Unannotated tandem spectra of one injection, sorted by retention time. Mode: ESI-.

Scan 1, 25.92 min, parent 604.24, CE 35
243.95 (3), 261.03 (2), 372.01 (2), 455.05 (5), 470.66 (5), 471.51 (7), 472.41 (7), 488.37 (53), 489.37 (100), 513.98 (3), 560.26 (4), 569.24 (3), 570.32 (6), 586.19 (7), 587.31 (16)

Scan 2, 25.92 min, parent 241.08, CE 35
81.06 (4), 94.09 (2), 104.97 (2), 124.96 (100), 125.93 (4), 137.13 (4), 150.41 (14), 151.09 (58), 168.03 (2), 178.98 (4), 180.92 (3), 197.01 (3), 198.02 (18), 210.92 (3), 213.24 (2), 223.15 (15)

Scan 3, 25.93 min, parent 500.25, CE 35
144.08 (13), 184.08 (20), 202.18 (12), 239.26 (59), 241.20 (22), 257.21 (100), 258.09 (18), 297.11 (27), 314.28 (13), 315.34 (8), 354.26 (81), 369.44 (10), 371.28 (12), 372.21 (24), 394.32 (9), 455.82 (13), 456.62 (13), 482.35 (63)

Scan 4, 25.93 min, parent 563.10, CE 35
225.24 (13), 299.32 (8), 307.36 (4), 323.19 (6), 337.05 (5), 383.31 (16), 433.39 (4), 434.30 (8), 451.15 (100), 452.22 (6), 470.08 (6), 472.80 (5), 498.88 (12), 501.18 (8), 517.73 (5), 519.99 (25), 538.63 (5), 545.36 (6)

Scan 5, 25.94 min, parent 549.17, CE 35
181.28 (32), 281.21 (13), 351.23 (12), 363.43 (13), 386.17 (28), 387.48 (10), 442.86 (13), 458.47 (9), 459.20 (11), 477.06 (10), 481.29 (16), 502.83 (85), 503.48 (100), 505.12 (8), 510.56 (11), 513.31 (11), 531.23 (34), 532.28 (14)

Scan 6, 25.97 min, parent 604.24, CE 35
342.28 (2), 372.28 (4), 374.39 (4), 455.39 (4), 470.22 (5), 471.40 (4), 472.35 (4), 488.42 (44), 489.27 (100), 490.37 (3), 560.30 (5), 569.14 (3), 570.48 (4), 586.41 (7), 587.27 (9)

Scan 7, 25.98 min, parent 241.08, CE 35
125.01 (100), 125.90 (5), 143.03 (2), 144.92 (3), 150.34 (7), 151.09 (53), 168.11 (4), 192.96 (3), 197.09 (7), 198.07 (17), 222.92 (4)

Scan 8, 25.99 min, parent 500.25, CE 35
144.11 (11), 166.00 (8), 183.93 (7), 239.20 (40), 240.29 (12), 241.17 (28), 257.25 (99), 258.11 (6), 286.20 (12), 297.33 (14), 314.36 (28), 354.23 (100), 355.26 (8), 372.46 (13), 455.35 (5), 456.37 (16), 482.31 (66), 483.44 (10)

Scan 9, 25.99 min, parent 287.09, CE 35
241.10 (100)

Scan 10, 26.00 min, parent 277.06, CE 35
96.89 (39), 99.16 (23), 124.93 (90), 130.76 (19), 179.85 (29), 187.16 (13), 188.81 (11), 190.96 (16), 192.20 (14), 204.97 (22), 208.49 (11), 209.12 (19), 217.79 (15), 231.07 (100), 232.85 (45), 233.97 (21), 241.15 (37), 259.18 (91)

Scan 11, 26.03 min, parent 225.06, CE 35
178.94 (100), 181.13 (12), 195.02 (2), 205.14 (2), 207.10 (6)

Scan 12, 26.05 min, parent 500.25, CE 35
143.87 (6), 208.18 (6), 223.19 (7), 239.17 (45), 240.04 (8), 241.13 (16), 253.11 (7), 257.16 (100), 296.54 (7), 297.30 (12), 314.26 (21), 350.26 (9), 354.26 (84), 355.10 (11), 372.30 (18), 429.17 (9), 456.28 (14), 482.27 (58)

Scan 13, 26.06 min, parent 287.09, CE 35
241.10 (100)

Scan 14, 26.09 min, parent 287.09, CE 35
241.16 (100)

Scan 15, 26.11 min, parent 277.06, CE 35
96.97 (4), 125.00 (76), 144.65 (5), 161.15 (3), 162.71 (4), 186.90 (8), 188.96 (3), 193.14 (9), 204.88 (28), 216.96 (7), 220.98 (7), 231.08 (100), 232.88 (29), 239.16 (10), 241.12 (28), 246.61 (18), 248.76 (8), 259.11 (16)

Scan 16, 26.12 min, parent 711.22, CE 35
439.26 (12), 531.34 (8), 536.60 (22), 544.95 (28), 579.10 (12), 602.59 (5), 611.99 (24), 642.52 (10), 647.38 (3), 665.23 (100), 666.75 (10), 667.49 (23), 693.52 (6)

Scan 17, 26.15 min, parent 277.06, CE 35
114.72 (8), 118.99 (4), 124.98 (100), 146.80 (6), 159.22 (5), 161.96 (14), 162.68 (11), 169.06 (6), 177.21 (5), 186.92 (7), 205.08 (62), 231.07 (56), 232.89 (40), 241.06 (22), 245.38 (7), 258.97 (14), 260.19 (7), 261.91 (5)

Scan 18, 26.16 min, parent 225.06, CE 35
179.03 (100), 181.15 (12), 207.07 (4)

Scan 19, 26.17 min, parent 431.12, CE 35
143.00 (10), 160.92 (12), 163.07 (12), 178.91 (54), 251.21 (41), 274.61 (20), 305.21 (100), 311.13 (31), 323.22 (9), 327.10 (9), 341.01 (67), 371.09 (23), 385.02 (26), 386.51 (23), 387.94 (10), 394.96 (36), 411.30 (26), 412.19 (17)

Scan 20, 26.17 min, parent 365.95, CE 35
125.68 (3), 142.73 (3), 198.05 (2), 210.00 (3), 239.94 (100), 293.60 (4), 322.21 (2), 330.14 (3)

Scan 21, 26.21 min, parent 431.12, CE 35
124.87 (13), 143.10 (9), 148.75 (6), 179.01 (64), 251.09 (33), 253.16 (7), 305.06 (100), 322.79 (6), 334.74 (15), 341.27 (8), 343.22 (13), 355.85 (6), 371.27 (40), 385.22 (26), 387.18 (10), 393.32 (8), 395.25 (9), 412.98 (14)

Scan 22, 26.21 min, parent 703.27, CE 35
376.36 (2), 499.17 (3), 505.45 (4), 512.26 (15), 517.19 (7), 530.30 (51), 531.37 (2), 556.24 (6), 574.35 (100), 659.37 (35), 660.46 (6), 667.14 (2), 684.86 (11), 685.57 (5)

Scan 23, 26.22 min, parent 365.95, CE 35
183.86 (2), 209.71 (2), 239.90 (100)

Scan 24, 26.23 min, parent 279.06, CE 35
117.07 (11), 124.94 (100), 126.97 (9), 161.10 (13), 164.79 (21), 188.91 (32), 204.03 (19), 206.98 (15), 211.08 (9), 233.06 (62), 235.17 (22), 241.10 (7), 248.79 (9), 259.23 (10), 260.85 (18), 262.08 (17), 263.03 (7), 263.92 (7)

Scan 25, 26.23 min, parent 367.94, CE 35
185.88 (4), 199.61 (2), 240.01 (3), 241.94 (100), 323.23 (3)

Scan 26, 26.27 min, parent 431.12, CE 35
124.99 (10), 142.89 (9), 150.97 (8), 179.05 (74), 232.93 (22), 251.10 (100), 283.09 (12), 304.40 (40), 305.23 (59), 331.32 (9), 359.94 (7), 386.14 (19), 395.13 (11), 403.57 (25), 411.17 (11), 412.33 (13), 413.16 (58), 431.03 (10)

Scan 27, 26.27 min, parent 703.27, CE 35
473.70 (4), 512.36 (10), 517.44 (4), 530.35 (51), 556.29 (6), 574.36 (100), 575.09 (3), 613.33 (4), 624.90 (5), 641.30 (3), 659.43 (36), 660.55 (5), 685.17 (21)

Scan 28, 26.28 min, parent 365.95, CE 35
125.92 (3), 142.01 (2), 183.88 (3), 197.83 (2), 220.06 (2), 239.96 (100), 249.99 (3)

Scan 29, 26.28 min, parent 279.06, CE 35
98.90 (20), 125.10 (63), 126.86 (14), 148.15 (10), 153.06 (36), 164.85 (11), 178.86 (25), 188.29 (18), 189.02 (18), 211.24 (22), 223.11 (12), 232.07 (10), 233.03 (100), 235.08 (30), 241.10 (13), 249.03 (16), 258.93 (11), 260.90 (74)

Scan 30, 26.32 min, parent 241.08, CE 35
124.90 (100), 125.95 (3), 150.30 (2), 151.02 (53), 167.88 (3), 193.03 (4), 197.17 (2), 198.03 (14), 222.84 (3)

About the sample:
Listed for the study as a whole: food metagenome, blank sample
MS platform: LTQ-FT (Thermo Fisher Scientific)
This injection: food: Bread; organism: food metagenome
Title: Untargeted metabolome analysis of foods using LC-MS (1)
